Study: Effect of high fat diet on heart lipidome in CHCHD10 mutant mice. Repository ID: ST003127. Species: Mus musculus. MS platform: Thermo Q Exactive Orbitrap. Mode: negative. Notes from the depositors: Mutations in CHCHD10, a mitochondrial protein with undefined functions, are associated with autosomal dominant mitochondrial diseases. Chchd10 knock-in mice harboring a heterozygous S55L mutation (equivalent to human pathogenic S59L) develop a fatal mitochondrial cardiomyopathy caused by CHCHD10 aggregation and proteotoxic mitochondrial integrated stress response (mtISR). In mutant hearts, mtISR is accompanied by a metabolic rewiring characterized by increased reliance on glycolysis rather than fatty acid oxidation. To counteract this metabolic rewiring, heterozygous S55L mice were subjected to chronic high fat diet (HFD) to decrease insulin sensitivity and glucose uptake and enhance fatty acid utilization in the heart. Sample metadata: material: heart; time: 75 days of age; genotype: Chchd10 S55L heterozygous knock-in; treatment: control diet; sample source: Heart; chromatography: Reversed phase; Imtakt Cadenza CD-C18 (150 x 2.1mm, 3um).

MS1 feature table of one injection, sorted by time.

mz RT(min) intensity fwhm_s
585.2623 6.52 1.4e5 7
1009.6395 6.52 1.3e5 6
329.0469 6.52 1.2e5 6
586.2891 6.52 9.7e4 8
1091.6402 6.52 8.6e4 6
483.3249 6.52 8.3e4 7
1071.5962 6.52 8.1e4 5
549.3085 6.52 7.2e4 6
575.3069 6.52 7.0e4 6
610.2028 6.52 6.6e4 3
506.2884 6.52 6.4e4 8
548.3336 6.52 6.3e4 6
999.6424 6.52 6.2e4 6
757.2875 6.52 6.0e4 7
682.2553 6.52 6.0e4 5
265.1477 6.52 5.9e4 8
485.6138 6.52 5.6e4 6
698.2483 6.52 5.3e4 5
1501.9902 6.52 5.2e4 5
362.8750 6.52 4.6e4 13
1077.6289 6.52 4.4e4 5
986.6211 6.54 4.5e5 6
563.2718 6.54 3.9e5 7
592.3619 6.54 3.9e5 8
957.5932 6.54 2.0e5 5
979.5761 6.54 1.4e5 6
576.2708 6.54 1.3e5 10
1054.6098 6.54 1.0e5 6
562.2545 6.54 1.0e5 12
1472.9654 6.54 9.3e4 5
536.2525 6.54 8.6e4 9
504.3092 6.54 7.9e4 6
631.2604 6.54 7.1e4 12
281.2480 6.54 6.5e4 7
614.2685 6.56 2.3e5 14
608.2519 6.56 1.6e5 7
598.2521 6.56 8.3e4 10
676.2385 6.56 6.5e4 6
1107.6467 6.58 5.2e5 6
1100.6027 6.58 3.3e5 6
1085.6646 6.58 3.1e5 6
1078.6166 6.58 2.1e5 5
697.3568 6.58 1.0e5 9
700.2730 6.58 8.8e4 8
1175.6337 6.58 7.9e4 9
1123.6180 6.58 5.8e4 7
964.6801 6.58 5.1e4 6
660.3122 6.58 4.7e4 6
683.2813 6.59 2.2e5 14
751.2688 6.59 1.4e5 12
464.3139 6.59 7.9e4 8
1168.5904 6.59 7.2e4 6
634.8806 6.59 5.4e4 7
1467.9715 6.59 5.2e4 12
1127.7139 6.59 5.1e4 6
1192.6236 6.59 5.0e4 5
813.2398 6.59 4.6e4 7
1221.6287 6.61 4.0e5 7
729.2786 6.61 3.1e5 8
719.2792 6.61 2.5e5 9
657.2794 6.61 2.2e5 9
231.9315 6.61 2.2e5 41
698.2388 6.61 2.0e5 8
699.2441 6.61 1.7e5 11
758.4237 6.61 1.6e5 6
752.2856 6.61 1.5e5 9
697.2886 6.61 9.8e4 8
592.3248 6.61 9.0e4 8
725.2662 6.61 8.6e4 9
1289.6136 6.61 8.5e4 6
767.2327 6.61 8.2e4 8
248.9215 6.61 7.9e4 8
395.2566 6.61 7.7e4 9
1237.6011 6.61 7.7e4 6
688.2087 6.61 7.5e4 8
694.2424 6.61 6.8e4 8
663.2902 6.61 6.8e4 7
643.2851 6.61 4.8e4 9
803.2832 6.63 2.1e5 9
797.2659 6.63 1.5e5 8
766.2270 6.63 9.3e4 8
1124.6272 6.63 8.1e4 9
1306.6028 6.63 6.4e4 7
820.2717 6.63 6.1e4 7
769.2330 6.63 6.0e4 8
768.2590 6.63 4.6e4 8
632.9388 6.63 4.4e4 11
834.2142 6.63 4.2e4 9
299.9189 6.63 4.2e4 13
802.5608 6.65 3.9e5 4
695.4283 6.65 3.3e5 8
819.2564 6.65 9.7e4 13
511.3042 6.65 6.7e4 8
731.4041 6.65 5.5e4 8
871.2699 6.65 5.1e4 9
836.2458 6.65 4.4e4 5
625.3363 6.67 4.6e4 8
887.2425 6.67 4.2e4 8
835.2201 6.67 4.2e4 8
681.2966 6.69 2.7e5 8
671.2676 6.69 1.7e5 8
609.2779 6.69 6.4e4 8
595.3194 6.69 6.3e4 9
459.2941 6.71 6.3e4 14
390.2686 6.73 3.6e5 8
537.3201 6.73 4.6e4 8
526.3518 6.75 5.2e5 8
550.3517 6.75 1.4e5 8
621.3354 6.77 2.0e5 10
622.3362 6.77 1.9e5 10
504.3100 6.77 1.1e5 10
571.3375 6.77 7.4e4 8
594.3401 6.77 6.4e4 10
690.3245 6.77 5.1e4 7
494.3260 6.77 4.2e4 8
580.3626 6.87 8.5e4 9
918.9905 6.87 4.6e4 7
511.3043 6.89 4.9e5 7
521.2615 6.89 2.7e5 10
552.3677 6.89 2.4e5 9
572.2588 6.89 2.3e5 9
640.2466 6.89 9.5e4 9
494.2425 6.89 9.2e4 10
566.2418 6.89 8.7e4 9
873.5754 6.89 7.0e4 6
694.4309 6.89 7.0e4 11
634.2294 6.89 6.3e4 10
895.5569 6.89 6.1e4 6
520.2453 6.89 5.9e4 9
534.2614 6.91 8.7e4 9
556.2430 6.91 7.7e4 10
579.2922 6.91 6.6e4 7
589.2502 6.91 6.4e4 10
956.1210 6.91 5.0e4 6
588.2332 6.91 5.0e4 10
534.2818 7.04 6.3e4 10
530.2870 7.06 3.4e5 9
438.2998 7.06 2.4e5 9
547.2778 7.06 1.4e5 9
598.2747 7.06 1.2e5 9
520.2587 7.06 4.9e4 7
560.2773 7.06 4.6e4 9
582.2597 7.06 4.4e4 9
592.2583 7.06 4.2e4 9
271.2283 7.16 6.9e4 10
558.3344 7.16 6.1e4 11
508.3414 7.16 5.1e4 11
620.3350 7.16 5.0e4 10
636.3506 7.18 2.4e5 11
585.3529 7.18 1.3e5 11
704.3382 7.18 8.5e4 10
653.3422 7.18 4.9e4 10
464.3159 7.20 1.3e5 10
613.3369 7.24 1.2e5 10
722.3319 7.40 7.8e4 16
782.2807 7.40 6.9e4 16
695.3114 7.40 6.5e4 14
683.3293 7.40 5.2e4 6
857.2994 7.40 4.6e4 4
688.3205 7.42 3.2e5 13
297.2433 7.42 2.2e5 9
587.3569 7.42 1.6e5 12
627.3249 7.42 1.3e5 14
756.3080 7.42 1.2e5 14
1211.6836 7.42 1.1e5 10
755.2963 7.42 8.4e4 12
840.3119 7.42 7.5e4 5
762.2959 7.42 7.0e4 18
669.4088 7.42 6.6e4 12
576.3323 7.42 6.5e4 7
628.3168 7.44 1.2e5 13
1243.6729 7.44 1.1e5 9
698.3198 7.46 5.3e5 12
652.3233 7.46 4.8e5 13
1081.6964 7.46 2.9e5 9
293.1758 7.46 2.4e5 15
1143.6963 7.46 2.1e5 8
713.2840 7.46 2.1e5 13
283.2638 7.46 1.4e5 7
568.0131 7.46 1.1e5 8
568.7238 7.46 1.0e5 7
738.2746 7.46 1.0e5 13
642.2959 7.46 6.3e4 13
1258.6324 7.46 4.2e4 9
1227.6995 7.48 4.4e5 10
1176.7011 7.48 3.4e5 9
716.2917 7.48 2.8e5 13
766.3076 7.48 2.6e5 14
1175.6865 7.48 2.3e5 8
1003.6732 7.48 2.2e5 8
612.3516 7.48 2.0e5 8
1244.6875 7.48 1.7e5 12
1221.6822 7.48 1.7e5 9
714.2923 7.48 1.6e5 13
694.3074 7.48 1.4e5 16
612.3879 7.48 1.4e5 10
1289.6683 7.48 1.3e5 9
568.7123 7.48 1.2e5 7
1191.6475 7.48 1.0e5 6
781.2729 7.48 9.6e4 14
773.3283 7.48 9.5e4 18
1217.6698 7.48 9.0e4 9
1312.6711 7.48 8.9e4 10
1166.6711 7.48 8.3e4 13
236.1049 7.48 8.1e4 10
688.2910 7.48 4.8e4 14
668.2868 7.48 4.5e4 13
1149.6841 7.50 1.7e5 10
736.2772 7.50 6.8e4 10
1212.6876 7.50 6.5e4 9
221.1542 7.50 6.4e4 8
309.1707 7.50 5.6e4 14
653.3412 7.52 4.9e5 14
626.3201 7.52 3.5e5 14
720.3108 7.52 2.3e5 14
1295.6896 7.52 1.3e5 12
670.3302 7.52 8.8e4 14
565.2880 7.52 7.7e4 9
1117.7390 7.52 7.6e4 5
669.3146 7.52 7.4e4 16
294.1788 7.52 6.3e4 8
1193.6890 7.52 5.8e4 13
834.5310 7.52 5.8e4 9
656.3769 7.52 5.3e4 10
682.3421 7.54 1.5e5 13
271.2278 7.54 1.4e5 8
788.2985 7.54 1.1e5 18
709.4410 7.54 1.0e5 13
767.3118 7.54 9.3e4 16
689.3240 7.54 8.6e4 7
705.3103 7.54 6.5e4 16
715.3102 7.54 5.9e4 13
750.3295 7.54 5.1e4 16
1190.6431 7.54 4.8e4 12
784.2799 7.54 4.8e4 6
710.2893 7.54 4.5e4 5
772.3241 7.56 2.6e5 16
721.3279 7.56 2.1e5 16
834.2953 7.56 1.3e5 9
662.3649 7.56 9.9e4 9
506.3241 7.56 8.8e4 7
840.3118 7.56 8.1e4 8
643.3113 7.56 6.6e4 9
783.2981 7.56 6.1e4 15
696.3056 7.56 5.9e4 14
789.3140 7.58 1.0e5 18
611.3676 7.58 6.8e4 13
849.2583 7.58 5.9e4 5
857.3000 7.58 4.9e4 8
534.3574 7.58 4.2e4 5
557.1084 7.62 5.1e5 8
620.1043 7.62 4.2e5 8
603.1138 7.62 1.4e5 7
513.0636 7.62 1.2e5 8
593.0850 7.62 1.1e5 7
671.1010 7.62 5.9e4 6
450.2992 7.64 7.5e4 11
575.3291 7.70 8.3e4 10
692.4515 7.70 4.4e4 7
602.3484 7.72 2.6e5 11
564.3314 7.72 4.2e4 20
700.2463 7.74 1.3e5 13
984.1508 7.74 1.0e5 8
489.3132 7.74 5.1e4 8
761.2077 7.74 4.9e4 6
1088.6496 7.74 4.8e4 11
662.2768 7.74 4.2e4 13
592.3238 7.74 4.2e4 11
1003.6733 7.76 3.1e5 9
678.2550 7.76 2.4e5 12
1071.6595 7.76 1.0e5 9
668.2558 7.76 1.0e5 13
693.2187 7.76 9.9e4 11
438.3181 7.76 6.9e4 6
695.2449 7.76 5.9e4 12
1063.5579 7.76 5.3e4 6
1139.6486 7.76 5.3e4 8
652.2180 7.76 5.2e4 9
769.2481 7.76 4.9e4 13
277.1441 7.76 4.5e4 5
642.2236 7.76 4.3e4 6
538.2680 7.78 4.1e5 12
632.2583 7.78 2.4e5 12
1068.5848 7.78 2.3e5 9
1464.9257 7.78 2.2e5 8
621.2373 7.78 1.9e5 8
1081.5845 7.78 1.8e5 8
999.5820 7.78 1.7e5 7
581.2610 7.78 1.7e5 11
580.2344 7.78 1.5e5 9
625.2323 7.78 1.4e5 9
1442.9424 7.78 1.3e5 6
1045.5786 7.78 1.3e5 7
605.1739 7.78 9.6e4 6
648.2239 7.78 9.2e4 8
1046.6010 7.78 8.3e4 9
694.2262 7.78 8.2e4 7
480.5853 7.78 7.4e4 11
1041.5669 7.78 6.7e4 9
1059.6013 7.78 6.6e4 8
649.2487 7.78 6.1e4 11
1135.5555 7.78 5.8e4 8
404.1038 7.78 4.4e4 5
716.2127 7.78 4.4e4 8
578.2869 7.80 4.6e5 9
564.2700 7.80 4.3e5 9
1051.5957 7.80 3.9e5 8
600.2689 7.80 3.4e5 12
633.2763 7.80 2.6e5 13
231.9315 7.80 1.9e5 14
1486.9070 7.80 1.5e5 8
606.2557 7.80 1.5e5 13
1103.5656 7.80 1.3e5 9
283.2635 7.80 1.3e5 9
752.2589 7.80 1.1e5 13
1067.5690 7.80 9.7e4 8
1113.5651 7.80 9.6e4 7
594.2894 7.80 9.4e4 8
1083.5331 7.80 8.6e4 6
1014.5382 7.80 8.1e4 8
543.3048 7.80 8.0e4 8
650.2232 7.80 7.6e4 11
480.0389 7.80 6.9e4 9
570.2789 7.80 6.3e4 12
584.2307 7.80 5.7e4 6
1082.5289 7.80 5.4e4 8
667.3948 7.80 5.4e4 8
1181.5534 7.80 5.2e4 7
672.3364 7.80 5.0e4 8
634.8810 7.80 4.2e4 8
610.2672 7.81 4.4e5 12
684.2723 7.81 3.1e5 13
540.2643 7.81 1.3e5 12
628.2394 7.81 1.2e5 11
544.2797 7.81 1.1e5 8
746.2429 7.81 1.1e5 12
1119.5854 7.81 1.0e5 9
685.2455 7.81 8.6e4 13
623.2459 7.81 7.6e4 13
326.1877 7.81 7.1e4 30
679.2584 7.81 6.7e4 12
1065.9948 7.81 6.0e4 5
1187.5709 7.81 5.2e4 8
736.2427 7.81 4.9e4 12
650.9498 7.81 4.7e4 15
762.2132 7.81 4.5e4 11
254.0152 7.81 4.4e4 8
689.2249 7.81 4.2e4 7
701.2629 7.83 1.1e5 14
539.2718 7.83 9.3e4 13
627.2579 7.83 7.2e4 11
674.2431 7.83 7.1e4 13
1136.5679 7.83 6.7e4 9
1084.5568 7.83 6.6e4 7
554.2420 7.83 6.2e4 12
768.2331 7.83 5.7e4 14
763.2325 7.83 4.2e4 11
506.3249 7.85 4.9e5 10
650.2661 7.85 8.6e4 14
473.3063 7.85 6.0e4 7
574.3133 7.87 5.6e4 7
327.2332 7.91 4.6e5 10
514.1666 7.91 4.3e4 7
627.3521 7.98 8.8e4 10
582.3785 8.00 1.4e5 11
552.3681 8.04 4.4e4 9
722.4631 8.25 7.3e4 12
650.3667 8.27 1.2e5 10
599.3686 8.27 5.6e4 10
554.3837 8.29 6.3e4 10
946.3514 8.35 1.9e5 10
494.3261 8.35 1.0e5 10
929.3614 8.35 6.4e4 10
388.2115 8.35 4.3e4 10
451.1644 8.37 8.5e4 10
433.1913 8.37 4.8e4 9
602.3494 8.37 4.6e4 12
303.2334 8.39 4.9e5 11
490.1674 8.39 5.5e4 10
549.2934 8.47 1.0e5 10
532.3029 8.49 2.2e5 10
600.2909 8.49 9.1e4 10
776.1275 8.60 5.1e4 9
494.3261 8.64 3.5e5 10
971.5074 8.64 5.5e4 10
562.3135 8.64 5.2e4 10
466.3312 8.70 8.2e4 10
379.1582 8.72 1.2e5 10
398.1326 8.72 7.3e4 10
427.1641 8.74 5.6e4 10
363.2104 8.74 5.3e4 9
364.2115 8.74 5.2e4 10
457.1140 8.74 5.0e4 10
265.1484 8.74 4.9e4 14
466.1672 8.76 8.1e4 10
534.1547 8.76 6.4e4 10
236.1057 8.76 5.3e4 12
473.2834 8.76 4.8e4 11
650.9506 8.76 4.5e4 14
440.0752 8.76 4.3e4 10
